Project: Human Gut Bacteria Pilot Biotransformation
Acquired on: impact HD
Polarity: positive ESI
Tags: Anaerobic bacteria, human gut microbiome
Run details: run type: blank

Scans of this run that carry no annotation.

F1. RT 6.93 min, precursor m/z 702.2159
355.057=100.0
299.043=74.3
223.037=52.3
359.016=45.4
356.057=35.2
284.991=34.8
371.089=31.0
429.082=25.2
225.017=20.3
300.045=20.1
357.053=16.5
360.016=14.5
167.020=12.8
224.037=11.6
361.015=11.2
297.065=11.1
91.005=10.4
285.990=9.1

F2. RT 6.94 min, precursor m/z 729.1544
685.437=100.0
686.443=55.4
467.095=40.9
541.118=24.5
285.019=22.5
687.442=17.8
468.097=17.0
542.121=10.5
543.116=8.2
469.093=7.6
686.511=7.2
210.991=6.5
359.045=6.2
729.152=5.3
589.533=4.7
286.021=4.4
687.520=4.1
588.528=4.0

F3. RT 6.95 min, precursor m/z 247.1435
124.043=100.0
148.047=33.6
80.893=17.4
184.857=14.1
125.044=10.7
104.943=9.3
107.921=5.2
166.970=4.9
149.050=4.7

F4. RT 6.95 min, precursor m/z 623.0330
623.032=100.0
540.003=84.0
558.013=34.8
477.984=24.6
393.966=18.3
475.990=18.0
455.978=13.8
184.856=13.0
413.966=11.6
541.007=10.7
415.965=10.4
331.937=7.0
457.974=5.5
287.926=5.0
621.433=4.5
355.060=4.3
267.922=3.8

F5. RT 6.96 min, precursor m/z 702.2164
355.056=100.0
299.044=62.3
223.037=54.1
359.016=49.0
356.058=34.9
284.991=34.6
371.089=28.6
357.056=22.6
429.081=19.1
225.017=18.6
167.021=14.8
360.016=14.8
300.044=14.4
430.081=11.3
361.013=9.7
301.043=8.9
285.993=8.8
297.065=8.7

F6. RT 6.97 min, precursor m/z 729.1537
685.438=100.0
686.441=60.4
467.097=47.1
541.117=38.4
285.018=23.6
468.097=23.1
542.120=16.4
687.445=12.4
543.116=8.7
469.092=6.6
210.991=6.4
588.540=5.0
729.156=4.9
359.045=4.9
136.959=4.5
615.135=4.4
286.018=4.2
287.019=4.1

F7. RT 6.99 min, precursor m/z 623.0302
623.031=100.0
540.003=59.6
558.013=24.0
477.982=20.8
475.983=12.8
393.958=11.6
455.982=11.0
413.967=9.9
415.962=9.1
331.938=7.6
184.857=7.5
541.009=7.1
351.949=5.3
621.399=4.2
476.988=3.8
478.986=3.8
395.952=3.4
104.945=3.0

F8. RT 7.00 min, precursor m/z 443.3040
245.126=100.0
243.110=13.2
246.129=13.2
443.305=11.3
184.857=10.6
441.343=2.6
441.303=2.5
104.943=2.3
263.137=2.3
122.999=2.1
181.053=2.1

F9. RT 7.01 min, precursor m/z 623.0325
623.032=100.0
540.003=79.5
477.985=26.1
475.986=20.4
558.013=19.3
455.983=15.1
393.959=14.8
331.936=10.4
245.126=9.3
415.967=8.7
184.857=8.5
541.007=7.5
443.302=6.8
289.922=6.0
291.918=4.7
478.980=4.6
391.966=4.4
351.945=3.9

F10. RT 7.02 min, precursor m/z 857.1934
857.193=100.0
855.218=9.7
443.304=7.1
708.456=4.2
853.613=3.3
245.125=2.7
295.169=2.6
853.483=2.4
855.430=2.3
266.872=2.2
242.822=2.2
717.433=2.2

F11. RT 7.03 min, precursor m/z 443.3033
245.125=100.0
243.109=14.4
246.128=13.2
443.305=5.3
184.856=4.9

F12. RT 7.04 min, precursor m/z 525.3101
245.125=100.0
443.305=26.1
184.856=12.2
246.127=12.2
444.307=9.0
243.107=7.9
522.590=6.7
128.910=2.1
523.602=2.0

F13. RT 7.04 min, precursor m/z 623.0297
623.033=100.0
540.003=72.4
558.015=28.9
477.984=22.0
455.980=16.6
475.988=12.6
245.125=12.4
415.965=10.2
413.969=9.9
393.960=9.2
184.857=7.9
457.973=6.3
331.940=5.8
541.009=5.6
287.930=5.4
494.002=5.1
351.951=5.0
443.298=4.6

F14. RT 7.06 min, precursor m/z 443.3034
245.125=100.0
184.856=22.4
243.112=10.5
246.130=9.9
104.945=8.0
441.299=6.6
172.989=4.8
202.869=4.1
128.910=3.5
255.099=3.5
162.873=3.3
441.209=3.2
244.110=3.0
122.998=2.7
80.893=2.6
242.826=2.5
233.090=2.4

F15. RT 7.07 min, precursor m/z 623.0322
623.033=100.0
540.002=67.4
477.987=27.8
558.016=27.3
475.988=15.7
184.858=15.0
415.965=11.8
393.960=9.4
331.939=8.6
455.976=8.4
413.968=8.3
351.950=6.4
541.000=5.6
373.952=5.4
457.972=3.9
307.132=3.7
559.018=3.7
621.411=3.6

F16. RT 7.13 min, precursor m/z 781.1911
781.192=100.0
357.055=6.5
355.054=3.5
361.015=3.2
356.055=2.5
286.983=2.4
284.992=2.2
80.891=1.9
429.076=1.8
431.075=1.8
299.053=1.8
301.038=1.7
371.088=1.7
285.987=1.6
186.958=1.6
104.941=1.5
266.869=1.5
779.562=1.4

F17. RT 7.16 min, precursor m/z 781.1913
781.191=100.0
355.054=3.4
357.054=3.3
299.042=3.0
356.055=2.9
371.088=2.0
223.035=2.0
300.045=1.9
359.020=1.9
431.078=1.8
225.017=1.6
430.078=1.3
373.082=1.2
284.996=1.2
301.045=1.1
104.942=1.0
167.020=0.9
361.009=0.9

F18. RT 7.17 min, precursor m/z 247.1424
124.043=100.0
184.856=26.4
148.048=23.4
165.079=9.2
125.048=8.6
80.892=8.1
166.971=8.0
107.919=7.0
185.861=6.2
104.947=5.6
83.005=5.0

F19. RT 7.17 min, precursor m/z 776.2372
355.056=100.0
299.044=50.1
359.015=44.9
371.089=36.8
356.056=35.6
223.037=34.7
429.081=22.1
284.990=19.7
357.052=18.2
300.043=14.7
372.090=13.0
373.075=12.1
360.015=11.1
297.066=9.9
225.018=9.8
445.116=9.7
430.082=9.4
224.036=8.0

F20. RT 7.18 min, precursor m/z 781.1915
781.192=100.0
357.054=3.7
355.057=3.3
223.038=2.0
359.014=2.0
356.057=1.9
299.045=1.9
300.044=1.5
301.041=1.5
361.015=1.5
373.085=1.5
372.088=1.4
371.087=1.3
360.014=1.2
284.990=1.1
224.039=1.1
431.076=1.1
225.035=1.0

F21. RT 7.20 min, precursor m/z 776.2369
355.056=100.0
359.016=49.6
299.045=45.7
356.059=33.7
371.090=31.6
223.037=25.6
429.080=20.6
284.991=19.7
357.052=19.2
297.067=13.4
360.016=13.0
225.017=11.7
300.045=11.2
372.093=10.4
430.078=10.3
224.039=8.7
167.021=8.6
431.079=8.1

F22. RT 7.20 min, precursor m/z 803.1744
541.117=100.0
467.096=77.6
359.044=62.4
542.120=50.0
468.097=30.5
543.115=30.0
469.095=25.2
285.017=17.7
360.046=16.4
544.117=12.5
361.043=7.0
616.139=7.0
803.172=6.9
615.134=5.9
801.576=5.9
470.094=5.8
136.959=4.6
433.065=4.1

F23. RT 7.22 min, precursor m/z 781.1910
781.192=100.0
355.054=5.0
357.054=5.0
361.014=3.1
356.055=2.9
223.038=2.6
299.046=2.4
300.044=1.9
301.039=1.7
359.018=1.7
167.019=1.6
372.090=1.3
360.020=1.2
224.038=1.2
431.079=1.1
371.091=1.0
373.079=1.0
358.059=0.9

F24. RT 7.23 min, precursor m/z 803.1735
541.117=100.0
467.095=83.9
359.043=59.9
542.119=48.3
543.117=32.7
468.099=27.3
469.093=22.2
360.046=17.2
285.018=16.8
544.117=9.8
361.043=8.9
615.139=6.4
136.959=4.4
433.071=4.2
616.139=4.1
803.173=4.1
286.020=4.0
470.095=3.6

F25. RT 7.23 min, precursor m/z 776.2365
355.057=100.0
299.043=58.5
359.016=40.6
371.089=37.6
223.037=36.2
356.057=31.7
429.080=24.3
357.056=23.4
284.990=20.9
372.090=14.4
300.043=13.8
297.064=13.4
373.076=12.2
167.020=12.1
360.016=11.7
430.082=10.4
225.018=10.3
445.113=9.9

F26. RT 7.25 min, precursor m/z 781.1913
781.191=100.0
355.057=5.1
357.056=3.7
356.057=3.4
299.044=2.7
223.037=2.4
361.012=2.2
301.042=2.1
359.016=1.7
360.015=1.7
300.045=1.7
373.087=1.6
358.055=1.6
371.088=1.6
284.993=1.3
224.038=1.3
431.078=1.3
225.016=1.2

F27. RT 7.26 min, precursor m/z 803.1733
541.117=100.0
467.095=76.9
359.044=59.5
542.118=57.0
543.115=36.1
468.095=29.8
469.093=20.4
285.018=18.4
360.045=16.0
544.116=10.4
615.141=9.5
361.045=8.0
470.095=5.2
803.173=5.0
433.067=4.5
286.020=4.4
616.140=4.1
617.141=4.0

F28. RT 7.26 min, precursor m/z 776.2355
355.056=100.0
299.043=58.7
359.015=41.6
371.088=35.7
223.036=34.4
356.058=30.7
429.081=21.5
357.056=19.6
284.989=17.2
297.064=13.9
360.016=13.4
225.017=11.7
300.043=11.0
167.020=10.9
373.080=10.0
372.090=9.8
445.114=8.9
430.084=7.7

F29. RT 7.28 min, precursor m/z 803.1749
541.118=100.0
467.094=74.1
359.044=63.4
542.117=48.1
543.114=35.3
468.096=26.6
285.019=20.3
469.096=19.8
360.044=19.2
361.039=10.5
615.136=10.3
544.115=9.4
803.176=5.7
470.092=4.9
545.114=4.4
286.019=4.4
136.959=4.0
616.143=3.8

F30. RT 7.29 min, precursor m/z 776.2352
355.057=100.0
299.043=50.6
359.015=41.7
223.037=40.2
371.091=38.2
356.058=36.7
429.081=22.0
357.055=21.3
284.990=20.7
373.083=15.0
372.088=14.6
300.046=13.4
445.114=13.3
360.016=12.5
167.020=12.4
430.081=10.7
301.042=9.7
225.016=9.1

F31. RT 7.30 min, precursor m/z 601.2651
519.257=100.0
520.261=26.1
599.498=10.0
184.857=6.6
521.259=5.9
186.963=3.5
599.437=3.3
122.996=2.4
277.161=2.3
598.490=2.3
599.341=2.3
497.276=2.1
346.778=2.0
598.402=2.0

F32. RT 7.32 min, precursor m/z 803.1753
541.118=100.0
467.095=73.9
359.044=56.2
542.120=42.9
543.117=33.0
468.097=29.3
469.096=21.5
285.019=15.2
360.045=11.8
544.115=8.5
615.141=8.4
361.043=7.3
470.091=6.2
803.174=4.8
617.138=4.2
616.136=3.8
136.960=3.8
286.021=3.5

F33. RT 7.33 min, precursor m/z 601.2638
519.258=100.0
520.260=27.1
599.508=8.4
521.262=6.5
184.857=4.4
599.467=3.6
174.999=3.6
284.796=2.9
107.920=2.7
244.927=2.6
268.974=2.5
255.102=2.2
104.946=2.1

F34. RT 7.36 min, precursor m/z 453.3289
187.005=100.0
104.943=18.1
184.857=16.8
453.330=13.1
188.008=9.2
186.962=8.8
451.217=7.5
122.997=7.2
268.977=6.8
205.020=6.6
165.016=5.7
207.109=5.6
209.052=5.2
393.204=5.1
185.857=5.0
279.104=4.7
132.947=4.4
141.011=4.3

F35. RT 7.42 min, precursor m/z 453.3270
187.006=100.0
104.944=16.8
205.017=14.3
188.010=13.5
453.327=11.8
184.856=5.5
209.051=5.5
451.293=4.4
186.962=3.9
183.030=3.5
185.858=3.2
120.944=2.9
191.001=2.9
107.918=2.8
181.051=2.7
191.041=2.6
371.166=2.3
189.010=2.2

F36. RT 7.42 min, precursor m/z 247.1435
124.043=100.0
148.047=18.2
184.858=14.9
107.011=13.4
80.893=11.6
104.941=9.3
125.048=7.7
166.977=7.4
165.078=5.4
107.922=5.0

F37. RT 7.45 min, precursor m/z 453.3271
187.004=100.0
188.009=15.3
453.330=13.3
184.857=11.6
186.964=6.8
104.943=6.4
205.016=5.1
107.920=4.7
451.215=4.4
175.005=4.1
181.050=3.3
371.153=2.7
255.102=2.6
369.267=2.3
187.965=2.3
207.075=2.3
393.243=2.2
391.191=2.2

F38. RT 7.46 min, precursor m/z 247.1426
124.044=100.0
148.049=17.9
184.857=14.0
166.977=9.7
107.011=7.6
165.077=5.4

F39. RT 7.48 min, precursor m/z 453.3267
187.004=100.0
453.325=14.3
188.010=11.6
104.944=11.1
186.962=8.3
205.017=6.8
451.253=5.7
184.857=4.6
371.157=3.7
335.170=3.1
269.116=3.0
130.964=2.7
176.034=2.6
337.147=2.4
209.049=2.4
245.090=2.4
293.122=2.3
370.185=2.3

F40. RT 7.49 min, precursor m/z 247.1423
124.042=100.0
148.048=29.3
165.080=14.1
184.857=9.8
83.006=9.6
80.893=7.8
125.045=7.5
185.854=7.5
245.082=6.7
104.944=6.2
82.891=6.1
166.971=5.5

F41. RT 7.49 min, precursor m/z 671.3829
671.386=100.0
519.255=10.8
587.539=8.2
520.257=7.5
588.539=6.9
669.510=5.4
255.104=4.9
175.000=4.7
186.965=3.9
669.422=3.7
669.466=3.7
184.853=3.6
122.996=3.4
669.585=3.2
160.984=3.0
177.048=2.9
521.260=2.9
277.120=2.9

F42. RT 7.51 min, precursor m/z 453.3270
187.005=100.0
188.009=14.2
453.329=11.1
205.019=8.3
104.943=7.3
184.856=5.3
186.964=5.3
107.921=4.8
451.217=4.3
122.998=3.2
451.258=2.4
268.979=2.2
209.053=2.1

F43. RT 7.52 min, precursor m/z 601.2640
519.258=100.0
520.259=27.4
521.266=6.8
599.494=5.2
184.855=4.7
176.030=3.5
599.540=3.1
186.962=3.0
599.432=2.8

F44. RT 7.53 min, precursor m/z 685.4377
685.438=100.0
519.258=2.9
163.973=0.9
520.256=0.7
523.466=0.6
683.432=0.6

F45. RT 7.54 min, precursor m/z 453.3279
187.004=100.0
188.007=13.7
453.327=13.3
205.018=8.8
104.942=5.2
184.858=4.1
186.967=3.5
371.156=3.3
107.917=2.9
315.175=2.4
255.097=2.2
451.212=2.2

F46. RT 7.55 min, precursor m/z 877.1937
541.119=100.0
542.119=49.4
467.095=37.2
433.069=35.4
543.116=34.5
359.045=29.8
468.096=16.4
434.072=11.8
615.139=10.5
469.093=9.0
360.046=8.3
544.114=8.2
435.068=7.0
285.020=5.0
617.139=5.0
616.144=4.7
470.093=3.5
217.075=3.4

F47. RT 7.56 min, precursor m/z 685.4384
685.438=100.0
519.260=3.4
163.973=0.8
520.256=0.8
545.460=0.6
683.553=0.6
120.921=0.5
523.470=0.5

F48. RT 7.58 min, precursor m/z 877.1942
541.118=100.0
542.119=46.8
467.095=39.4
359.045=32.6
543.118=32.0
433.068=27.4
468.096=21.2
615.139=13.2
434.069=12.4
544.116=11.7
435.067=9.2
469.093=8.9
360.047=6.9
617.138=5.6
616.137=5.5
361.045=4.7
217.078=3.8
545.109=2.4

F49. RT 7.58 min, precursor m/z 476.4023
476.400=100.0
184.857=17.2
104.943=4.5
122.997=4.4
337.089=4.1
248.177=3.6
473.337=3.4
209.915=2.5
162.012=2.4
419.272=2.3
132.944=2.3
393.205=2.2
419.188=2.2
107.921=2.1
160.978=2.1
186.964=2.0
315.176=2.0
185.858=1.9

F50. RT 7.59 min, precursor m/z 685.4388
685.439=100.0
519.257=3.2
520.260=1.0
120.922=0.7
523.468=0.7

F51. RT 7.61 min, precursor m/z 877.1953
541.119=100.0
542.119=55.6
467.097=41.9
433.068=35.6
359.044=34.5
543.116=33.7
468.096=14.7
434.069=14.1
615.141=13.4
469.095=10.6
360.047=9.6
544.117=8.7
616.143=8.3
435.067=8.3
361.043=6.4
617.140=4.8
545.110=3.5
217.078=2.5

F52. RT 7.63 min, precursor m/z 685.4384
685.438=100.0
519.259=3.3
647.369=1.2
520.261=1.1
163.975=0.8
523.468=0.6
186.968=0.5

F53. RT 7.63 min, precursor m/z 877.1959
541.118=100.0
542.119=45.8
467.096=38.4
359.044=33.1
433.069=32.3
543.117=31.3
468.096=15.0
615.140=12.7
434.069=12.1
544.118=10.7
469.095=10.0
360.046=8.8
435.067=8.8
361.042=6.6
617.141=6.3
616.141=6.1
285.018=4.1
545.115=3.6

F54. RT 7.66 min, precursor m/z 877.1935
541.118=100.0
542.119=52.3
467.098=36.4
543.116=35.7
433.068=30.1
359.045=29.5
468.095=15.0
615.138=12.0
469.094=10.2
434.070=10.2
544.120=9.4
360.043=8.3
616.141=5.9
435.065=5.3
470.093=4.7
617.135=4.6
361.045=4.5
285.021=4.1

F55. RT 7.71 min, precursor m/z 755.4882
654.427=100.0
655.428=93.4
666.430=45.4
460.287=29.1
443.285=28.6
471.280=23.9
487.275=21.3
656.437=20.2
685.440=18.6
667.421=16.8
444.288=15.6
445.261=12.8
459.281=12.5
472.279=12.3
590.508=11.9
186.961=11.7
461.302=11.5
639.402=11.3

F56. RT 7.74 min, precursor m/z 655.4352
655.434=100.0
460.288=65.6
461.293=20.7
445.266=14.4
446.270=5.2
653.499=5.1
653.540=3.6
478.297=3.1
479.311=2.7
462.303=2.2
519.257=2.1
444.285=2.0
255.114=1.7
132.944=1.6
599.535=1.5
653.370=1.5
175.000=1.5
237.056=1.5

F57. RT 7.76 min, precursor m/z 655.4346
655.434=100.0
460.289=66.5
445.265=21.9
461.290=18.7
446.266=6.8
462.296=5.5
653.500=3.4
417.233=3.2
255.113=2.1
478.298=1.9
652.505=1.9
186.963=1.8
577.346=1.7
519.256=1.6
653.378=1.5
160.984=1.4
228.124=1.4

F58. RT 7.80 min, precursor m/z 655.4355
655.434=100.0
460.289=79.2
461.291=26.0
445.261=19.4
446.279=6.2
307.133=5.1
653.506=4.5
462.301=4.3
478.298=4.2
653.341=4.0
519.261=3.6
186.964=3.5
571.503=3.2
156.961=3.1
652.534=2.9
396.274=2.8
184.857=2.6
397.223=2.6

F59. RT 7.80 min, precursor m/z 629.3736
629.374=100.0
627.549=14.4
571.499=7.6
104.943=7.2
186.961=7.2
184.856=6.6
107.918=6.5
122.997=6.4
197.047=4.5
627.379=4.4
102.966=4.1
385.173=3.9
271.088=3.8
295.133=3.7
459.344=3.7
627.473=3.7
309.117=3.6

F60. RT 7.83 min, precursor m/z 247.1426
124.044=100.0
148.048=24.5
165.078=17.8
107.011=12.0
184.855=11.5
80.892=7.3
166.974=5.0
